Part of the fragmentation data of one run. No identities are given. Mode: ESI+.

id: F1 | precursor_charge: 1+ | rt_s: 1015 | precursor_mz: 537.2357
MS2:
Mz:73.014 | intensity:262
Mz:96.047 | intensity:537
Mz:101.002 | intensity:167
Mz:120.044 | intensity:784
Mz:144.012 | intensity:131
Mz:168.099 | intensity:625
Mz:175.085 | intensity:145
Mz:178.085 | intensity:999
Mz:196.100 | intensity:147
Mz:204.066 | intensity:159
Mz:223.099 | intensity:280
Mz:258.113 | intensity:156
Mz:294.120 | intensity:225
Mz:354.143 | intensity:332
$$$$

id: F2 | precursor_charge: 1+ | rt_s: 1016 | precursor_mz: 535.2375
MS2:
Mz:101.071 | intensity:411
Mz:112.038 | intensity:128
Mz:112.060 | intensity:165
Mz:113.070 | intensity:106
Mz:141.064 | intensity:870
Mz:157.055 | intensity:123
Mz:167.037 | intensity:363
Mz:170.147 | intensity:104
Mz:184.087 | intensity:126
Mz:203.062 | intensity:124
Mz:215.082 | intensity:253
Mz:268.085 | intensity:199
Mz:352.146 | intensity:999
Mz:353.144 | intensity:110
$$$$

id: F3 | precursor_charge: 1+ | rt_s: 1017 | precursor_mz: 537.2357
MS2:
Mz:101.005 | intensity:328
Mz:101.066 | intensity:143
Mz:106.064 | intensity:326
Mz:120.045 | intensity:655
Mz:134.056 | intensity:221
Mz:167.062 | intensity:162
Mz:168.104 | intensity:350
Mz:175.080 | intensity:255
Mz:177.064 | intensity:227
Mz:178.083 | intensity:999
Mz:220.086 | intensity:124
Mz:274.124 | intensity:161
Mz:308.129 | intensity:161
Mz:354.148 | intensity:443
$$$$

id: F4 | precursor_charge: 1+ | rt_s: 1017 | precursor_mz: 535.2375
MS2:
Mz:84.039 | intensity:247
Mz:87.065 | intensity:358
Mz:101.074 | intensity:742
Mz:120.043 | intensity:666
Mz:121.061 | intensity:319
Mz:141.062 | intensity:999
Mz:160.035 | intensity:298
Mz:167.045 | intensity:616
Mz:168.091 | intensity:252
Mz:178.080 | intensity:215
Mz:213.059 | intensity:247
Mz:288.125 | intensity:221
Mz:352.151 | intensity:747
Mz:360.150 | intensity:191
$$$$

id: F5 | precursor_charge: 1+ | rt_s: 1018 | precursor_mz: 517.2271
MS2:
Mz:108.083 | intensity:743
Mz:120.039 | intensity:293
Mz:125.072 | intensity:99
Mz:132.081 | intensity:117
Mz:141.067 | intensity:999
Mz:157.097 | intensity:164
Mz:167.046 | intensity:139
Mz:187.033 | intensity:378
Mz:199.100 | intensity:148
Mz:221.126 | intensity:261
Mz:243.076 | intensity:192
Mz:254.090 | intensity:237
Mz:282.093 | intensity:541
Mz:290.105 | intensity:180
$$$$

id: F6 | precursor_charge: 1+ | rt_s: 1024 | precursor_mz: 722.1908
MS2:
Mz:134.075 | intensity:83
Mz:178.079 | intensity:634
Mz:192.101 | intensity:137
Mz:199.052 | intensity:62
Mz:231.071 | intensity:999
Mz:271.029 | intensity:177
Mz:406.157 | intensity:67
Mz:586.884 | intensity:68
$$$$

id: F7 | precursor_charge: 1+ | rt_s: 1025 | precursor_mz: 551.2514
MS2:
Mz:96.044 | intensity:516
Mz:101.004 | intensity:999
Mz:102.038 | intensity:440
Mz:116.056 | intensity:664
Mz:124.070 | intensity:282
Mz:131.014 | intensity:197
Mz:142.030 | intensity:496
Mz:168.099 | intensity:774
Mz:170.026 | intensity:266
Mz:178.086 | intensity:313
Mz:202.050 | intensity:362
Mz:218.036 | intensity:226
Mz:268.106 | intensity:207
Mz:398.089 | intensity:298
$$$$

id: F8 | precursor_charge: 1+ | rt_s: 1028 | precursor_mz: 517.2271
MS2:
Mz:83.091 | intensity:356
Mz:112.059 | intensity:201
Mz:126.017 | intensity:234
Mz:140.832 | intensity:154
Mz:141.062 | intensity:999
Mz:146.942 | intensity:156
Mz:167.043 | intensity:575
Mz:186.110 | intensity:176
Mz:198.117 | intensity:350
Mz:229.090 | intensity:408
Mz:237.118 | intensity:334
Mz:245.150 | intensity:263
Mz:271.007 | intensity:155
Mz:352.145 | intensity:737
$$$$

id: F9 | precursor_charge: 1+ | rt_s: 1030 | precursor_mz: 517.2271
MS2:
Mz:85.028 | intensity:414
Mz:120.039 | intensity:454
Mz:123.049 | intensity:342
Mz:141.059 | intensity:999
Mz:168.094 | intensity:129
Mz:171.050 | intensity:91
Mz:183.070 | intensity:311
Mz:208.102 | intensity:143
Mz:215.083 | intensity:263
Mz:216.120 | intensity:176
Mz:254.080 | intensity:184
Mz:336.156 | intensity:166
Mz:352.140 | intensity:134
Mz:466.152 | intensity:250
$$$$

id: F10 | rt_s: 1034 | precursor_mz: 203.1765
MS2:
Mz:117.954 | intensity:136
Mz:135.114 | intensity:619
Mz:143.961 | intensity:250
Mz:147.115 | intensity:999
Mz:161.953 | intensity:604
$$$$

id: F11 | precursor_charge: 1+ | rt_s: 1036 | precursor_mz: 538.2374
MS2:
Mz:96.039 | intensity:364
Mz:102.006 | intensity:694
Mz:133.044 | intensity:157
Mz:134.054 | intensity:987
Mz:139.048 | intensity:152
Mz:139.101 | intensity:832
Mz:148.072 | intensity:813
Mz:168.104 | intensity:424
Mz:178.086 | intensity:999
Mz:184.091 | intensity:343
Mz:198.061 | intensity:303
Mz:336.112 | intensity:249
Mz:355.147 | intensity:132
Mz:419.187 | intensity:202
$$$$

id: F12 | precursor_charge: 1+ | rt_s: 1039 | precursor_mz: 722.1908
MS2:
Mz:85.077 | intensity:38
Mz:113.071 | intensity:90
Mz:120.007 | intensity:87
Mz:137.019 | intensity:39
Mz:164.034 | intensity:240
Mz:164.077 | intensity:30
Mz:231.075 | intensity:999
Mz:231.118 | intensity:273
Mz:367.011 | intensity:72
Mz:436.381 | intensity:51
Mz:480.219 | intensity:34
Mz:541.297 | intensity:137
$$$$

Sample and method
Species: Streptomyces sp.
Acquired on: 6530A Q-TOF LC/MS
Dataset: Mexican Actinobacterial Isolates
MassIVE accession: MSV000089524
